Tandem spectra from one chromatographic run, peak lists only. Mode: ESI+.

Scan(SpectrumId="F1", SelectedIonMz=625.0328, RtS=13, peaks=[(331.952, 4), (351.956, 4), (393.972, 6), (413.981, 4), (415.966, 2), (455.987, 4), (475.994, 5), (477.985, 10), (478.983, 3), (540.003, 18), (541.010, 4), (558.018, 7), (622.029, 100), (623.033, 34)])

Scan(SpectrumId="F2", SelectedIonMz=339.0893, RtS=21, peaks=[(135.003, 5), (148.994, 4), (149.017, 6), (159.026, 32), (160.020, 4), (176.064, 100), (177.068, 7), (182.083, 5), (197.006, 4), (203.062, 4), (218.074, 6), (221.016, 12), (226.044, 8), (248.083, 8)])

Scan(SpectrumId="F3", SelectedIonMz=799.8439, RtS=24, peaks=[(149.017, 12), (160.068, 5), (176.066, 11), (183.116, 4), (322.890, 6), (333.001, 7), (372.061, 5), (413.955, 5), (414.974, 4), (644.023, 4), (671.922, 9), (672.928, 4), (673.933, 4), (799.844, 100)])

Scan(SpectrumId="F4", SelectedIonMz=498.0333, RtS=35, peaks=[(149.017, 13), (163.040, 10), (255.028, 12), (271.015, 17), (288.995, 41), (299.016, 17), (314.033, 9), (332.038, 100), (333.042, 14), (334.036, 9), (357.060, 16), (375.034, 20), (418.076, 85), (419.080, 15)])

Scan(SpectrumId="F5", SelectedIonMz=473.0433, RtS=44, peaks=[(147.993, 25), (249.040, 19), (255.055, 100), (267.013, 84), (277.038, 31), (282.979, 19), (296.025, 18), (300.990, 34), (310.056, 34), (318.999, 22), (335.076, 24), (353.049, 49), (387.026, 24), (396.094, 84)])

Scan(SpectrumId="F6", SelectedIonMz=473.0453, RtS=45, peaks=[(126.011, 26), (249.042, 29), (255.054, 83), (267.013, 100), (277.033, 26), (292.045, 23), (300.989, 33), (310.056, 44), (319.001, 28), (335.076, 26), (353.050, 78), (356.097, 16), (387.033, 26), (396.092, 79)])

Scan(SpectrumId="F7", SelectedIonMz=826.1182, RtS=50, peaks=[(146.060, 6), (188.069, 42), (189.072, 9), (203.051, 3), (205.095, 12), (540.005, 3), (622.028, 100), (623.030, 14), (644.009, 2)])

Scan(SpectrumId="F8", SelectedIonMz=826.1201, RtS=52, peaks=[(146.059, 5), (188.068, 43), (189.071, 4), (205.096, 9), (540.006, 3), (622.028, 100), (623.035, 13)])

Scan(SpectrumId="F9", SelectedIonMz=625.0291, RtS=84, peaks=[(331.956, 2), (393.970, 4), (413.973, 2), (415.976, 3), (455.988, 3), (475.995, 5), (477.990, 7), (540.007, 16), (541.010, 4), (558.016, 5), (622.029, 100), (623.034, 30)])

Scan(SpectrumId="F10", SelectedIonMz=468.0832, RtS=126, peaks=[(181.053, 2), (241.075, 6), (269.069, 100), (270.070, 14), (271.065, 4), (284.081, 11), (370.118, 4)])

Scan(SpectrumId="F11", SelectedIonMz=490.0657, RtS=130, peaks=[(123.041, 25), (139.060, 17), (217.987, 14), (269.070, 39), (281.030, 100), (282.029, 9), (291.048, 11), (324.074, 93), (325.072, 19), (333.018, 9), (367.068, 51), (383.032, 11), (410.107, 97), (411.113, 29)])

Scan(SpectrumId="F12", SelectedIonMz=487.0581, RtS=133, peaks=[(217.989, 9), (269.070, 100), (270.071, 13), (281.031, 83), (284.059, 11), (284.082, 15), (306.058, 8), (315.004, 20), (324.072, 69), (333.023, 14), (367.065, 18), (383.030, 32), (401.037, 9), (410.110, 75)])

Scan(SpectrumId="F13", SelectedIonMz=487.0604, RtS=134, peaks=[(217.989, 11), (269.070, 100), (281.030, 55), (284.089, 19), (291.045, 15), (296.994, 9), (315.001, 19), (324.074, 54), (333.017, 13), (367.067, 21), (383.033, 18), (401.042, 15), (410.109, 69), (419.999, 8)])

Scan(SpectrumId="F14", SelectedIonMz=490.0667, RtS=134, peaks=[(123.042, 12), (147.991, 7), (264.011, 7), (269.067, 44), (270.067, 9), (281.031, 100), (282.031, 14), (315.007, 10), (324.073, 91), (325.065, 7), (367.069, 39), (383.032, 15), (410.110, 93), (411.106, 25)])

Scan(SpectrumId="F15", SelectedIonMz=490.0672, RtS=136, peaks=[(123.038, 12), (269.068, 63), (280.024, 10), (281.031, 100), (282.036, 10), (291.048, 11), (315.002, 13), (324.073, 85), (325.073, 9), (333.013, 10), (367.064, 25), (383.033, 13), (410.107, 93), (411.113, 12)])

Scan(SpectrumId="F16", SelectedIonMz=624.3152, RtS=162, peaks=[(331.953, 2), (393.969, 4), (413.975, 2), (415.972, 2), (455.988, 3), (475.993, 3), (477.989, 6), (540.005, 15), (558.014, 5), (622.029, 100)])

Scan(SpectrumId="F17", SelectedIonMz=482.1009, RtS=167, peaks=[(154.040, 2), (181.051, 2), (212.049, 2), (255.056, 10), (255.091, 4), (281.070, 3), (283.041, 4), (283.084, 100), (284.086, 11), (285.082, 4), (298.098, 10), (299.098, 3), (384.136, 4), (385.130, 2)])

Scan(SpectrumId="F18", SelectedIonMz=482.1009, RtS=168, peaks=[(99.049, 3), (181.054, 2), (212.048, 3), (255.054, 10), (255.089, 5), (281.065, 2), (283.084, 100), (284.088, 14), (285.078, 3), (298.093, 12), (384.130, 8)])

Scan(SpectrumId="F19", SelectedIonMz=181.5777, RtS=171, peaks=[(122.038, 45), (133.035, 28), (135.015, 29), (148.016, 35), (148.054, 100), (150.034, 48), (165.046, 27), (175.032, 30), (175.064, 33), (176.013, 58), (176.051, 41), (177.022, 29), (177.050, 31), (178.026, 26)])

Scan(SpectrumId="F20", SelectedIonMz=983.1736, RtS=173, peaks=[(261.101, 3), (318.159, 30), (319.163, 5), (362.149, 100), (363.151, 20)])

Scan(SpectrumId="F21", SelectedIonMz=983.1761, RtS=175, peaks=[(318.160, 34), (319.161, 5), (362.094, 4), (362.149, 100), (363.154, 19)])

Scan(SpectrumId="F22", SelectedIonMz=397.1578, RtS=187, peaks=[(148.035, 3), (209.150, 3), (212.103, 3), (361.141, 4), (361.185, 3), (397.159, 100)])

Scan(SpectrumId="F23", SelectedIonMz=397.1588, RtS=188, peaks=[(99.994, 5), (279.082, 3), (331.216, 5), (361.161, 5), (361.187, 11), (371.963, 4), (397.159, 100)])

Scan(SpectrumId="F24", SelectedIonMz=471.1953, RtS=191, peaks=[(110.068, 1), (113.020, 1), (129.104, 1), (183.099, 1), (259.117, 1), (435.219, 11), (436.219, 2), (437.223, 1), (471.195, 100)])

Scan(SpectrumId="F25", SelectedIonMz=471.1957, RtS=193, peaks=[(115.038, 2), (184.099, 2), (252.082, 2), (375.195, 2), (392.803, 2), (435.220, 13), (436.220, 2), (468.231, 6), (471.193, 100)])

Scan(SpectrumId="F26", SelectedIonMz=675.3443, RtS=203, peaks=[(84.081, 18), (129.100, 100), (185.091, 15), (209.093, 10), (213.085, 45), (216.134, 15), (226.116, 33), (240.134, 14), (244.129, 22), (260.193, 9), (344.127, 15), (415.161, 11), (544.203, 11), (629.313, 9)])

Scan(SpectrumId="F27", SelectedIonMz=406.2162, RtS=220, peaks=[(149.011, 55), (161.065, 43), (163.073, 41), (180.075, 66), (207.050, 41), (209.057, 54), (229.076, 49), (245.078, 47), (251.077, 56), (339.216, 43), (403.717, 64), (404.210, 46), (406.211, 100)])

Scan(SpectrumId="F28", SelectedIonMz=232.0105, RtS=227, peaks=[(122.020, 8), (133.035, 35), (134.045, 100), (135.050, 19), (137.999, 8), (149.032, 100), (150.041, 67), (165.009, 9), (181.002, 10), (182.012, 12), (184.044, 45), (199.028, 61), (200.036, 70), (232.007, 19)])

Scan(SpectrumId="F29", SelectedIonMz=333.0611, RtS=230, peaks=[(212.096, 13), (213.101, 34), (225.066, 11), (226.071, 40), (227.077, 12), (227.114, 18), (229.097, 19), (240.086, 21), (241.096, 100), (242.100, 20), (255.111, 22), (257.122, 9), (283.106, 18), (333.063, 14)])

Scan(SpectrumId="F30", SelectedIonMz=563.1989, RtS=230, peaks=[(84.075, 3), (167.080, 3), (183.082, 3), (299.060, 3), (301.996, 3), (334.066, 3), (345.193, 3), (389.227, 4), (431.188, 5), (527.217, 14), (528.236, 4), (529.217, 5), (561.315, 3), (563.202, 100)])

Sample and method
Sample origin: Homo sapiens
MS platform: maXis
Material: plasma
Title: S aureus infection biomarkers
Keywords: GNPS, Metabolomics, plasma, human
